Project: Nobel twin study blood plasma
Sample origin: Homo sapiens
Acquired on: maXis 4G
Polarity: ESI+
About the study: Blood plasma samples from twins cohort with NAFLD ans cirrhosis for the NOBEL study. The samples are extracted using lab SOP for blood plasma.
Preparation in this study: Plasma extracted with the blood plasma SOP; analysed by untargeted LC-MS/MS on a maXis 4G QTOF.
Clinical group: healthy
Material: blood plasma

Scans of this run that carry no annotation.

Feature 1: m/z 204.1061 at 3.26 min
#mz	height %
204.108	100
81.069	15
187.077	12
188.082	11
158.101	10
100.109	10
97.005	9
113.101	7
75.026	7
165.043	6

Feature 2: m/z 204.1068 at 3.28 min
#mz	height %
204.109	100
187.075	24
84.963	15
145.101	15
180.072	14
195.997	14
145.062	13
100.934	13
80.047	12
149.011	12

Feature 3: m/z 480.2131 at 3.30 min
#mz	height %
480.213	100
285.124	76
225.104	51
152.073	32
304.156	24
357.156	22
166.085	20
315.146	18
286.117	15
288.134	15

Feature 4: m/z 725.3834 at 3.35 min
#mz	height %
725.381	100
159.095	19
160.097	15
416.222	15
195.088	14
509.172	13
480.739	12
480.759	12
135.046	11
666.311	11

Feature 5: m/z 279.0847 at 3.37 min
#mz	height %
279.084	100
261.075	13
262.089	9
233.015	5
215.862	5
87.042	4
217.081	4
263.077	4
120.080	4
177.098	4

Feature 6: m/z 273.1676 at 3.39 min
#mz	height %
273.168	100
239.094	81
193.085	54
179.069	52
240.091	11
193.133	10
145.968	7
166.097	7
134.976	6
221.161	6

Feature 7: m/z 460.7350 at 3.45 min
#mz	height %
263.146	100
151.075	64
120.081	55
279.085	50
378.197	45
460.736	37
247.131	30
265.147	30
157.112	28
332.668	28

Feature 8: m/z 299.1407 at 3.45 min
#mz	height %
299.138	100
197.109	17
210.084	16
225.105	13
239.118	13
223.830	12
212.129	12
211.123	10
211.064	10
271.141	10

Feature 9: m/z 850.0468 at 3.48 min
#mz	height %
807.997	100
675.977	21
809.003	17
496.962	9
589.982	7
638.952	7
822.871	7
185.948	7
593.295	7
807.926	7

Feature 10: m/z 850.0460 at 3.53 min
#mz	height %
808.002	100
850.040	31
808.988	19
835.088	18
675.980	16
751.115	14
729.383	10
175.992	9
807.902	9
620.960	9

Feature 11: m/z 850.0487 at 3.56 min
#mz	height %
808.000	100
809.009	14
771.730	8
688.119	8
732.084	8
216.219	8
629.960	7
656.011	7
227.928	7
125.064	7

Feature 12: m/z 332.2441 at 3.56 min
#mz	height %
332.247	100
255.173	12
149.056	11
169.069	11
144.109	10
301.065	10
85.028	10
81.071	9
182.027	9
245.069	9

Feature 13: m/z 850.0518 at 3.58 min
#mz	height %
808.000	100
850.052	37
809.001	24
586.598	10
219.104	10
292.112	9
268.116	8
307.173	8
531.013	8
307.068	8

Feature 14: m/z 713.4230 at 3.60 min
#mz	height %
216.123	100
713.428	81
129.102	27
86.098	24
203.086	20
213.090	19
709.784	18
102.056	18
255.182	17
630.715	17

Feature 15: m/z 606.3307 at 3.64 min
#mz	height %
606.332	100
531.779	15
159.092	15
541.288	13
396.196	11
86.095	9
541.789	9
405.205	8
440.728	8
485.247	7

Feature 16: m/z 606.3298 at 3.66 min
#mz	height %
606.332	100
407.259	47
531.778	36
540.766	31
303.116	28
324.147	27
320.045	25
604.084	25
565.333	24
428.659	23

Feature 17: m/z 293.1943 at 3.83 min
#mz	height %
220.135	100
211.130	85
212.095	74
230.107	61
248.114	48
194.086	40
202.124	33
257.118	26
266.182	26
280.192	25

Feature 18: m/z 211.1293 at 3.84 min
#mz	height %
193.123	100
189.084	82
197.796	82
143.999	79
98.954	60
127.980	56
162.009	53
175.031	53
157.054	52
158.050	50

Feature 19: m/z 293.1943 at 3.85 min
#mz	height %
211.129	100
220.134	85
230.105	72
212.096	62
202.125	49
248.117	42
156.140	39
280.192	38
194.086	33
189.079	27

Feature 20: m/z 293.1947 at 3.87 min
#mz	height %
220.134	100
230.106	95
211.129	77
212.097	72
156.141	62
248.119	55
194.086	48
157.054	20
257.120	18
207.131	18

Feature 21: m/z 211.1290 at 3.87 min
#mz	height %
149.061	100
211.132	70
105.033	63
194.085	36
125.987	29
202.120	26
156.132	26
121.092	24
175.079	24
168.081	23

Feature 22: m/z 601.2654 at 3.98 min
#mz	height %
601.265	100
255.113	92
301.122	49
285.124	45
299.140	29
301.150	27
300.148	23
256.117	21
227.117	20
225.104	16

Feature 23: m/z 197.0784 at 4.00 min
#mz	height %
197.082	100
154.124	26
137.096	23
173.055	21
173.071	21
164.069	19
164.016	19
181.122	17
193.038	16
116.932	16

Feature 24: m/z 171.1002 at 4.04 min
#mz	height %
171.103	100
127.065	22
154.972	20
109.100	20
88.009	18
143.121	18
128.018	17
111.081	16
97.104	15
103.007	14

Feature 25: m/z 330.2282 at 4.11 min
#mz	height %
241.097	100
283.108	67
301.119	62
226.076	45
330.227	34
213.103	30
255.116	30
211.087	24
197.068	19
240.088	16

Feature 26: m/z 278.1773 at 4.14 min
#mz	height %
232.170	100
278.178	79
233.175	21
214.158	12
120.079	11
118.065	8
233.068	7
119.070	6
91.055	5
189.084	4

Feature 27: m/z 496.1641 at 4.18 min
#mz	height %
496.164	100
320.135	98
193.032	49
321.126	29
86.095	23
303.200	22
204.110	21
192.025	21
168.105	17
178.122	16

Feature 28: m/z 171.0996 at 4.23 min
#mz	height %
171.101	100
100.992	17
131.928	15
166.010	11
126.048	11
83.088	11
127.039	11
161.060	9
169.088	8
111.072	8

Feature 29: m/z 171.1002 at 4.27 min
#mz	height %
171.100	100
111.081	15
145.075	12
129.933	12
90.903	7
148.068	7
137.017	7
146.989	7
83.048	6
84.959	6

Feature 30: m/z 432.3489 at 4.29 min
#mz	height %
432.347	100
299.141	13
430.334	12
300.146	8
272.969	7
201.095	7
138.053	6
324.132	6
129.104	6
118.085	6

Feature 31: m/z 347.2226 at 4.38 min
#mz	height %
347.217	100
255.116	77
329.209	50
301.121	50
243.171	40
256.119	32
160.080	28
241.100	26
177.104	25
329.123	25

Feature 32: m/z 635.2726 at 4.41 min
#mz	height %
635.277	100
299.139	46
430.175	43
599.253	33
189.102	32
429.170	32
300.140	30
297.117	23
190.102	23
262.098	22

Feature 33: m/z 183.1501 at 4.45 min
#mz	height %
156.141	100
183.152	59
159.969	23
141.960	15
137.055	4
136.934	4
157.142	4
97.968	4
157.126	3

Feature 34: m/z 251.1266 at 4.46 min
#mz	height %
251.126	100
149.096	10
123.039	7
231.153	7
139.075	7
137.096	6
81.073	5
235.080	5
107.002	5
203.106	5

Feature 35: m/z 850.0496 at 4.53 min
#mz	height %
808.000	100
850.042	14
808.985	13
675.989	12
396.192	9
431.953	8
526.800	7
537.621	7
658.860	7
678.526	7

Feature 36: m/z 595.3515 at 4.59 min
#mz	height %
595.358	100
470.273	86
184.074	78
345.181	67
344.168	40
592.305	28
593.325	28
285.158	27
299.143	27
271.136	25

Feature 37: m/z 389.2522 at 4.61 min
#mz	height %
389.250	100
157.060	14
371.244	6
199.111	5
200.909	5
216.996	5
227.080	5
259.108	5
325.151	5
353.002	4

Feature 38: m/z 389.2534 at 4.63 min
#mz	height %
389.253	100
227.138	12
205.134	9
387.235	7
373.180	6
244.178	6
373.211	6
329.147	6
130.030	6
250.154	5

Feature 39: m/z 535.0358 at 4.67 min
#mz	height %
535.036	100
302.990	69
188.077	19
127.048	11
185.966	10
361.233	10
185.070	10
235.127	10
206.894	9
294.047	9

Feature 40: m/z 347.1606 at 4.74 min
#mz	height %
215.119	100
347.164	72
315.137	29
185.099	20
187.125	18
247.140	16
209.111	15
331.221	13
176.937	12
289.123	12

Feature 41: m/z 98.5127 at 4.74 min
#mz	height %
87.004	100
96.010	49
79.019	22

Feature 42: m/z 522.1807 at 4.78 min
#mz	height %
346.145	100
522.177	48
193.030	30
212.023	29
261.052	28
112.073	27
507.484	23
338.066	22
239.109	21
219.050	20

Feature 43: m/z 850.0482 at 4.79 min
#mz	height %
808.002	100
809.013	19
850.047	14
98.063	8
357.956	8
212.113	8
245.937	7
755.012	7
147.074	6
175.986	6

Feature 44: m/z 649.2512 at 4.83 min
#mz	height %
325.118	100
649.259	51
301.116	47
299.143	34
281.128	30
631.230	25
297.131	24
503.200	22
233.093	20
302.127	20

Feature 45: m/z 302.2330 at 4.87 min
#mz	height %
302.232	100
85.030	79
243.160	26
201.057	11
151.077	7
202.996	7
273.109	7
269.169	7
109.100	7
119.085	6

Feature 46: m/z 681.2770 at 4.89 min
#mz	height %
299.142	100
429.172	45
300.140	27
681.270	26
271.145	26
254.115	21
225.107	20
430.173	20
369.141	20
301.145	18

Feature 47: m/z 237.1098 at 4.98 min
#mz	height %
237.109	100
103.078	22
213.044	17
151.076	15
145.085	14
150.132	13
186.094	13
117.056	13
213.147	12
216.991	12

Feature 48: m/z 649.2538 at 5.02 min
#mz	height %
647.272	100
325.121	86
299.136	37
629.254	35
313.120	34
514.186	33
253.132	26
255.116	25
253.094	21
504.205	20

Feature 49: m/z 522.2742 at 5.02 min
#mz	height %
328.235	100
329.233	31
483.029	14
206.144	10
224.243	9
338.949	9
507.502	9
346.250	8
507.999	8
111.028	7

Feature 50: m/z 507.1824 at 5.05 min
#mz	height %
443.141	100
425.129	29
213.969	25
407.115	24
136.922	23
211.933	20
444.140	20
461.153	17
113.967	16
441.102	15

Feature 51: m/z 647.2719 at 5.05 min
#mz	height %
647.278	100
331.133	78
255.112	51
283.112	45
271.207	45
415.319	44
253.190	36
136.919	35
213.100	33
271.110	33

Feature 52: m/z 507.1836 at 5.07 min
#mz	height %
443.140	100
444.152	40
299.140	30
113.963	27
425.131	25
484.171	25
136.925	24
363.185	23
154.934	20
466.155	20

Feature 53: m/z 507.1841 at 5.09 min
#mz	height %
443.142	100
136.923	32
426.138	19
461.153	18
213.973	17
425.134	17
151.079	14
300.144	14
441.108	12
315.199	11

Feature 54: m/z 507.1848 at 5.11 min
#mz	height %
443.142	100
332.187	60
136.923	56
113.964	42
407.119	38
361.149	34
502.180	31
271.212	30
154.931	30
408.125	27

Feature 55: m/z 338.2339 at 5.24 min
#mz	height %
219.174	100
338.229	97
281.013	26
253.068	21
205.089	18
274.024	17
118.084	15
186.056	15
271.086	15
102.093	15

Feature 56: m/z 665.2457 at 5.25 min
#mz	height %
333.106	100
315.135	96
315.098	62
233.091	51
188.072	37
529.209	37
316.137	29
443.144	26
334.107	22
223.096	21

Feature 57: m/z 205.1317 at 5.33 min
#mz	height %
205.134	100
138.130	25
165.139	23
183.148	18
178.117	18
163.033	14
165.110	14
82.067	13
158.063	13
173.059	10

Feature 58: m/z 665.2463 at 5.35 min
#mz	height %
315.134	100
333.108	68
187.087	37
334.116	34
188.074	33
315.100	27
529.212	25
241.095	23
253.098	19
316.141	18

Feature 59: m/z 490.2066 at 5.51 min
#mz	height %
314.181	100
490.202	51
488.296	50
229.088	44
315.173	38
112.078	34
169.066	33
108.050	29
197.060	27
331.227	25

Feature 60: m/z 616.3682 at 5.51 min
#mz	height %
616.371	100
540.010	29
246.922	26
248.979	26
582.261	26
267.944	23
582.220	20
440.340	20
184.075	19
210.924	19
